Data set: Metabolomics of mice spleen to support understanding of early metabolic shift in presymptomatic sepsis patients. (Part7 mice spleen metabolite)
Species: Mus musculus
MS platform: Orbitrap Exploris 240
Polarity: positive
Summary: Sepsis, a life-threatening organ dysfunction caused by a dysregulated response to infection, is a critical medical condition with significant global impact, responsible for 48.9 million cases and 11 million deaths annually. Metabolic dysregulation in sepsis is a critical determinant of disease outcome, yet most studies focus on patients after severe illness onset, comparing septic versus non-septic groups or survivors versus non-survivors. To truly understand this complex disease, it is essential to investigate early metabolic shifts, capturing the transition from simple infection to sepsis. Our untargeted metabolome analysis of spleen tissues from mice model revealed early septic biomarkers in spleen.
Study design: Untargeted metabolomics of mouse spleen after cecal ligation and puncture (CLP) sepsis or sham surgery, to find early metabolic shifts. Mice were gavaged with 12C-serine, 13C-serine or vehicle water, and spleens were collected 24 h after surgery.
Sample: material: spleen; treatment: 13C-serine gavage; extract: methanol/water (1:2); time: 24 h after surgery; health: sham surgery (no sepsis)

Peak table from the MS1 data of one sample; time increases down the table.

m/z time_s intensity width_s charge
923.266 475 7.8e5 3 -
831.138 475 6.1e5 5 -
308.186 475 3.9e5 3 -
830.939 475 3.5e5 4 2
755.672 475 3.4e5 4 -
197.154 475 3.1e5 20 -
809.428 475 2.9e5 4 -
797.927 475 2.5e5 3 -
831.639 475 2.5e5 5 -
202.180 476 7.5e5 3 -
755.581 476 3.5e5 4 -
242.211 476 4.9e5 4 -
797.825 476 2.6e5 5 -
620.291 477 7.6e5 3 -
225.149 478 1.4e6 3 -
396.274 478 3.2e5 4 -
81.070 478 1.3e6 3 -
139.148 478 1.3e6 3 -
97.101 478 6.8e5 3 -
177.127 478 5.1e5 3 -
277.178 478 3.4e5 5 -
309.204 479 5.7e5 4 -
427.317 479 3.7e5 3 -
187.148 479 3.5e5 3 -
223.169 479 2.8e5 29 -
205.159 479 2.6e5 5 -
249.185 480 5.9e5 9 -
225.196 480 1.4e6 3 -
209.154 480 1.4e6 3 -
213.149 480 3.1e5 10 -
228.268 481 7.3e5 3 -
490.265 481 3.3e5 3 -
267.195 481 3.1e5 7 -
285.206 481 3.1e5 5 -
295.190 482 4.6e5 3 -
318.281 482 4.5e5 3 -
355.246 482 3.9e5 3 -
297.243 482 3.0e5 5 -
88.084 482 1.8e6 66 -
198.185 482 6.8e5 3 -
361.327 483 6.9e5 22 -
376.298 483 6.3e5 18 -
340.348 483 2.7e5 21 -
288.290 484 9.2e5 6 1
227.201 484 7.5e5 3 -
384.274 484 3.6e5 5 -
210.185 484 2.8e5 3 -
302.269 484 1.2e6 3 -
648.149 484 7.4e5 3 1
437.194 484 5.3e5 3 -
119.086 484 4.2e5 3 -
319.175 484 4.1e5 4 -
446.254 484 3.6e5 3 -
249.206 485 1.7e6 5 1
173.154 485 4.3e5 4 -
184.170 485 3.2e5 4 -
684.164 486 2.5e6 3 1
219.138 486 1.3e6 3 -
682.290 486 5.7e5 61 1
254.211 486 4.4e5 3 -
620.363 486 4.1e5 3 -
271.188 486 3.5e5 4 -
272.222 486 3.2e5 3 -
230.248 486 8.6e5 3 -
381.298 486 6.7e5 18 -
217.122 487 6.0e5 5 -
214.253 487 4.8e5 3 -
283.188 487 3.3e5 3 -
193.159 487 2.6e5 7 -
171.102 488 2.0e6 3 1
129.055 488 7.3e5 3 -
189.112 488 6.8e5 3 -
253.180 488 4.8e5 6 -
143.070 488 4.7e5 3 -
331.217 488 3.7e5 3 -
430.347 488 2.6e5 3 -
111.044 488 2.5e5 3 -
227.164 488 2.0e6 3 1
209.154 488 1.5e6 3 1
249.146 488 8.7e5 3 -
706.328 488 4.0e5 3 -
177.127 488 3.6e5 5 -
153.127 488 3.3e5 4 -
253.141 488 2.7e5 4 -
149.132 488 2.6e5 3 -
200.237 488 2.6e5 3 -
221.117 489 1.5e6 3 -
278.209 489 1.3e6 3 1
277.180 489 1.0e6 3 -
310.235 489 7.7e5 3 -
294.206 489 3.7e5 3 -
135.117 489 3.6e5 4 -
219.174 489 3.3e5 7 -
201.127 489 2.9e5 3 -
243.243 489 2.8e5 3 -
149.060 489 2.5e5 3 -
290.269 489 1.0e6 3 -
135.080 489 4.9e5 3 -
172.170 490 2.0e6 3 1
387.193 490 3.3e5 3 -
297.204 491 6.2e5 62 -
356.186 492 2.5e5 5 -
347.125 493 1.3e6 5 1
311.128 493 5.4e5 3 -
223.075 493 3.2e5 3 -
344.243 493 2.6e5 3 -
230.248 493 4.3e5 4 -
177.055 494 7.6e5 3 -
163.039 494 4.6e5 4 -
251.128 494 4.5e5 3 -
129.127 494 3.2e5 3 -
239.162 495 9.8e5 4 1
111.117 495 9.0e5 5 -
304.300 495 7.7e5 3 -
263.081 495 5.7e5 4 -
558.352 495 4.3e5 3 -
342.170 495 2.7e5 3 -
513.322 496 1.9e6 3 2
535.335 496 1.7e6 3 2
297.082 496 1.7e6 3 -
491.309 496 1.5e6 3 2
469.296 496 1.1e6 3 2
315.093 496 7.4e5 3 -
337.075 496 5.9e5 3 -
229.143 496 5.9e5 3 -
299.062 496 5.3e5 3 -
224.063 496 5.1e5 3 -
332.120 496 4.0e5 3 -
225.060 496 3.7e5 3 -
298.082 496 3.3e5 3 -
428.891 496 3.0e5 3 -
452.870 496 2.8e5 3 -
343.209 496 2.5e5 3 -
288.290 497 1.6e6 3 1
288.253 497 1.2e6 3 1
430.888 497 5.5e5 3 -
788.479 497 5.5e5 3 -
432.885 497 4.5e5 3 -
425.270 497 4.0e5 3 -
447.784 497 3.8e5 3 -
268.227 497 7.3e5 4 1
700.427 497 4.3e5 3 -
612.374 497 2.9e5 3 -
325.201 499 5.7e5 4 -
689.427 499 5.3e5 3 2
337.271 499 3.7e5 12 -
711.440 499 2.7e5 4 -
645.401 499 1.2e6 4 2
667.414 499 7.9e5 4 2
185.154 499 4.3e5 3 -
167.143 499 3.5e5 3 -
601.374 500 2.4e6 4 2
623.388 500 1.7e6 3 2
209.190 500 8.2e5 3 -
191.179 500 7.8e5 4 -
249.183 500 7.7e5 4 -
135.117 500 3.8e5 5 -
153.127 500 2.7e5 5 -
310.201 501 7.3e5 3 -
315.157 501 3.6e5 3 -
237.185 501 2.6e5 8 -
307.248 501 2.5e5 5 -
469.296 501 2.7e6 3 2
327.078 501 2.6e6 3 1
294.206 501 1.2e6 3 1
876.532 501 8.7e5 3 1
221.117 501 4.7e5 3 -
920.558 501 4.5e5 3 1
272.258 501 4.0e5 3 -
964.584 501 2.9e5 3 -
460.781 501 2.5e5 10 -
447.283 502 2.1e6 3 2
788.479 502 1.7e6 3 1
425.270 502 1.5e6 3 2
832.505 502 1.2e6 4 1
101.023 502 4.8e5 3 -
392.243 502 2.5e5 3 -
700.427 503 2.3e6 3 1
656.400 503 2.3e6 3 1
744.453 503 2.0e6 3 1
612.374 503 1.8e6 3 1
231.159 503 1.6e6 3 1
568.348 503 1.4e6 3 1
175.096 503 7.6e5 3 -
403.256 503 6.7e5 3 2
436.269 503 4.9e5 3 -
119.034 503 4.0e5 3 -
269.173 503 3.6e5 3 -
253.141 503 2.7e5 4 -
524.322 503 1.1e6 3 1
480.296 503 5.9e5 4 1
309.206 504 1.8e6 3 1
367.257 505 4.1e5 3 -
330.227 505 3.7e5 3 -
239.164 506 1.7e6 3 1
183.102 506 4.6e5 5 -
256.191 506 4.5e5 3 -
205.159 506 3.2e5 3 -
310.201 507 8.3e5 3 -
368.301 507 4.5e5 3 -
301.248 508 6.7e5 4 -
289.194 508 2.6e5 3 -
291.195 509 1.1e6 4 1
331.188 509 8.9e5 4 1
165.055 509 3.7e5 4 -
253.143 509 3.5e5 4 -
197.081 509 2.6e5 3 -
365.278 510 6.6e5 3 -
240.232 510 3.5e5 3 -
186.185 510 3.2e5 3 -
280.248 511 8.0e5 3 -
263.222 511 4.8e5 4 -
294.206 511 3.9e5 4 -
277.180 511 2.6e6 3 1
354.285 511 2.2e6 3 1
203.107 511 1.8e6 3 1
221.117 511 1.2e6 4 1
238.144 511 6.9e5 3 -
320.243 511 4.7e5 6 -
315.135 511 3.4e5 4 -
230.211 512 4.0e5 5 -
235.169 517 1.2e6 3 1
256.300 517 8.8e5 5 1
267.157 520 7.6e5 4 -
189.112 520 7.2e5 4 -
129.055 520 6.1e5 4 -
87.044 520 6.0e5 4 -
101.060 520 2.8e5 7 -
316.321 520 2.5e5 3 -
297.242 521 5.0e5 3 -
337.235 521 4.7e5 3 -
332.280 521 4.3e5 3 -
279.232 521 4.0e5 4 -
315.253 521 3.3e5 4 -
382.295 522 4.8e5 3 -
315.264 522 7.5e5 7 1
189.073 523 1.3e6 82 -
288.253 524 2.9e5 4 -
219.174 524 3.4e5 9 -
279.204 525 3.8e5 3 -
163.075 525 3.1e5 6 -
212.201 526 4.9e5 4 -
98.984 526 3.0e5 5 -
177.127 526 2.9e5 5 -
211.109 526 2.6e5 5 -
444.362 528 1.2e6 4 1
429.340 528 1.4e6 4 -
540.269 528 1.3e6 4 1
467.239 528 1.1e6 4 1
451.276 528 1.1e6 4 1
213.149 528 9.7e5 4 -
841.653 528 9.7e5 3 -
863.588 528 8.6e5 3 -
376.293 528 7.9e5 3 -
581.233 528 5.4e5 4 -
503.290 528 5.2e5 3 -
879.550 528 4.7e5 3 -
868.656 528 4.4e5 3 -
93.628 528 4.2e5 3 -
474.354 528 4.2e5 4 -
413.320 528 3.7e5 3 -
613.169 528 3.6e5 3 -
457.358 528 3.6e5 3 -
513.244 528 3.5e5 3 -
412.335 528 3.4e5 3 -
271.238 528 2.9e5 4 -
202.078 529 1.8e6 5 1
315.301 529 1.8e6 4 1
783.553 529 1.0e6 3 -
316.321 529 6.6e5 3 -
267.172 529 5.3e5 3 -
203.086 529 4.9e5 5 -
824.627 529 4.1e5 3 -
310.310 530 1.2e6 13 1
349.259 530 6.4e5 5 -
257.211 530 1.2e6 3 1
366.285 530 7.7e5 3 -
387.214 530 7.2e5 3 -
335.125 531 1.3e6 3 1
380.300 531 4.5e5 3 -
344.186 531 3.3e5 3 -
239.070 531 3.0e5 3 -
310.201 531 2.7e5 5 -
248.258 532 3.9e5 4 -
351.099 532 3.1e5 3 -
163.039 532 1.8e6 4 -
266.209 532 1.2e6 3 1
195.102 532 4.9e5 4 -
265.216 532 4.8e5 4 -
223.097 532 3.9e5 3 -
269.247 533 5.2e5 5 -
332.292 533 3.2e5 9 -
309.119 534 2.5e5 3 -
361.222 535 1.8e6 4 1
383.204 535 9.5e5 3 1
203.128 535 4.0e5 5 -
281.173 535 3.7e5 3 -
378.249 535 2.9e5 3 -
389.112 536 1.9e6 3 1
297.082 536 1.6e6 3 -
223.064 536 7.6e5 3 -
129.055 536 6.2e5 3 -
298.082 536 3.7e5 3 -
143.070 536 3.0e5 3 -
299.062 536 2.5e5 3 -
222.183 536 1.4e6 3 1
167.055 536 5.0e5 3 -
371.101 536 4.3e5 3 -
181.050 538 4.0e5 4 -
317.115 538 3.8e5 4 -
359.291 538 3.4e5 3 -
233.211 539 4.7e5 4 -
185.117 540 2.2e6 4 1
332.331 540 3.1e5 4 -
217.143 540 3.0e5 5 -
277.237 540 2.8e5 3 -
399.235 541 6.5e5 4 1
359.243 541 2.9e5 5 -
285.242 542 8.4e5 5 1
271.227 542 1.4e6 4 1
191.085 544 2.0e6 4 1
292.285 544 7.8e5 3 -
233.190 544 7.2e5 3 -
275.222 544 6.4e5 5 -
275.258 544 6.1e5 4 1
659.482 544 2.8e5 14 -
316.321 544 2.6e5 3 -
355.215 544 3.2e5 3 -
380.301 545 2.3e6 5 -
719.492 545 7.6e5 3 1
392.281 545 6.8e5 5 -
397.237 545 6.1e5 6 1
357.244 545 5.2e5 5 -
727.477 545 3.6e5 3 -
375.255 545 3.6e5 4 -
406.297 545 3.5e5 5 -
415.247 546 2.5e5 7 -
321.167 546 6.5e5 3 -
297.082 547 3.3e5 3 -
592.128 547 2.5e5 3 -
200.201 548 1.3e6 4 1
416.367 548 1.0e6 4 1
363.320 548 2.5e5 3 -
247.227 549 8.5e5 9 1
682.290 550 5.3e5 9 -
440.268 551 2.7e6 3 1
423.241 551 6.4e5 4 1
255.232 551 3.5e5 9 -
467.205 551 3.1e5 3 -
336.311 551 2.3e6 4 1
443.205 551 2.0e6 4 1
421.223 551 1.2e6 4 1
416.268 551 1.1e6 4 1
319.284 551 8.6e5 4 1
459.179 551 8.1e5 4 1
326.378 551 3.7e5 3 1
291.253 552 1.2e6 9 1
308.280 552 6.1e5 8 1
427.267 552 5.2e5 5 -
352.306 553 5.5e5 9 1
335.279 553 5.2e5 9 -
273.185 553 1.5e6 4 1
396.332 553 3.7e5 9 -
415.210 555 3.6e5 5 -
571.418 555 2.5e6 3 1
313.178 555 2.4e6 5 1
359.243 555 2.3e6 5 1
183.174 555 2.3e6 4 1
292.248 555 1.5e6 3 1
394.280 555 1.3e6 5 1
579.404 555 6.0e5 3 -
318.244 555 5.5e5 4 -
301.218 555 4.6e5 4 -
574.449 555 4.5e5 3 -
109.101 555 4.4e5 6 -
372.347 555 4.1e5 3 -
323.200 555 3.6e5 4 -
788.147 555 2.7e5 8 -
310.238 556 5.1e5 3 -
95.085 556 3.9e5 5 -
306.264 556 3.8e5 4 -
468.308 556 3.5e5 3 -
201.185 556 3.3e5 4 -
834.214 556 2.9e5 7 -
465.249 557 1.2e6 3 1
487.231 557 1.1e6 4 1
363.311 557 7.8e5 4 -
385.292 557 3.9e5 4 -
637.468 557 3.1e5 13 2
268.227 557 1.2e6 4 1
191.179 557 9.2e5 4 1
503.205 557 4.5e5 4 -
233.190 557 3.8e5 4 -
373.306 559 6.0e5 4 -
429.319 561 6.0e5 4 -
387.274 561 5.7e5 9 1
531.257 561 5.3e5 4 -
422.311 565 1.9e6 5 1
405.285 565 8.2e5 5 1
739.605 565 2.9e5 5 1
